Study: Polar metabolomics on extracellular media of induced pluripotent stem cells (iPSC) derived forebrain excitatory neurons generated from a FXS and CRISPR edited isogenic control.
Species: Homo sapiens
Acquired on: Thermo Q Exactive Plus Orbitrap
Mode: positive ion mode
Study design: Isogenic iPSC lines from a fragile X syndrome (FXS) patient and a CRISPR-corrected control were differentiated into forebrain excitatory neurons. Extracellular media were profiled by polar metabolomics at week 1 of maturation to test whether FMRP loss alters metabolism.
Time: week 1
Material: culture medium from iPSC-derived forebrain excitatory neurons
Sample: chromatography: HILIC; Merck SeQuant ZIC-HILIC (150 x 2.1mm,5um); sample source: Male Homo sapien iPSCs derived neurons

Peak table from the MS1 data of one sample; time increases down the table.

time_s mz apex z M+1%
211 232.118 6.5e4 - -
211 92.058 6.4e4 - -
211 183.149 6.3e4 - -
211 112.095 5.3e4 - -
211 133.097 4.5e4 - -
211 225.123 4.0e4 - -
212 191.093 8.9e4 - -
212 180.077 4.5e4 - -
212 229.118 4.4e4 - -
212 164.070 4.2e4 - -
212 317.149 4.2e4 - -
212 215.158 3.9e4 - -
212 200.165 3.5e4 - -
214 321.167 7.0e4 - -
215 197.103 2.2e5 - -
215 184.097 1.8e5 - -
215 126.055 1.1e5 - -
215 118.082 9.2e4 - -
217 196.133 1.1e5 - -
217 247.173 4.9e4 - -
217 178.146 4.4e4 - -
217 210.079 3.8e4 - -
218 213.160 7.9e4 - -
218 295.201 5.2e4 - -
218 133.080 4.0e4 - -
220 158.096 3.4e5 - -
220 109.076 3.1e5 - -
220 154.097 2.5e5 - -
220 149.082 2.5e5 - -
220 164.093 1.4e5 - -
220 149.071 1.3e5 - -
220 133.076 8.7e4 - -
220 187.098 8.2e4 - -
220 200.128 5.5e4 - -
220 252.025 4.3e4 - -
220 182.118 4.3e4 - -
220 194.104 4.3e4 - -
221 246.170 3.0e5 - -
221 134.071 2.8e5 - -
221 138.066 2.6e5 - -
221 150.077 2.3e5 - -
221 114.128 2.1e5 - -
221 150.128 2.0e5 - -
221 150.103 1.6e5 - -
221 143.118 1.4e5 - -
221 177.139 1.3e5 - -
221 303.123 1.3e5 - -
221 192.088 8.9e4 - -
221 252.109 7.4e4 - -
221 121.051 6.6e4 - -
221 175.123 6.3e4 - -
221 208.181 4.8e4 - -
221 222.149 4.1e4 - -
221 203.093 3.8e4 - -
223 188.164 2.8e5 1 15
223 176.093 8.1e4 - -
223 165.102 7.5e4 - -
223 104.037 4.5e4 - -
223 206.154 4.2e4 - -
223 180.088 4.0e4 - -
224 99.056 3.3e5 - -
224 188.128 5.7e4 - -
224 158.093 4.7e4 - -
224 198.124 4.6e4 - -
224 147.092 3.6e4 - -
225 101.071 3.3e5 - -
225 143.082 2.0e5 - -
225 178.115 1.8e5 - -
225 99.092 1.7e5 - -
225 122.037 1.3e5 - -
225 170.129 5.5e4 - -
225 153.113 5.1e4 - -
225 164.107 5.1e4 - -
225 132.081 5.0e4 - -
227 178.131 1.6e5 - -
227 162.103 1.2e5 - -
227 179.119 1.1e5 - -
227 89.108 7.3e4 - -
227 234.918 4.9e4 - -
227 160.087 4.3e4 - -
227 116.090 4.1e4 - -
227 168.946 4.0e4 - -
227 154.050 3.6e4 - -
228 102.128 2.6e5 - -
228 112.076 8.1e4 - -
228 121.044 7.7e4 - -
228 140.047 7.6e4 - -
228 189.123 4.9e4 - -
228 194.137 3.9e4 - -
228 173.082 3.8e4 - -
230 125.082 2.4e5 - -
230 196.077 1.9e5 - -
230 177.113 1.1e5 - -
230 99.075 1.0e5 - -
230 122.060 7.4e4 - -
230 71.061 6.7e4 - -
230 207.124 6.0e4 - -
230 159.100 5.5e4 - -
230 196.108 5.3e4 - -
230 127.098 4.8e4 - -
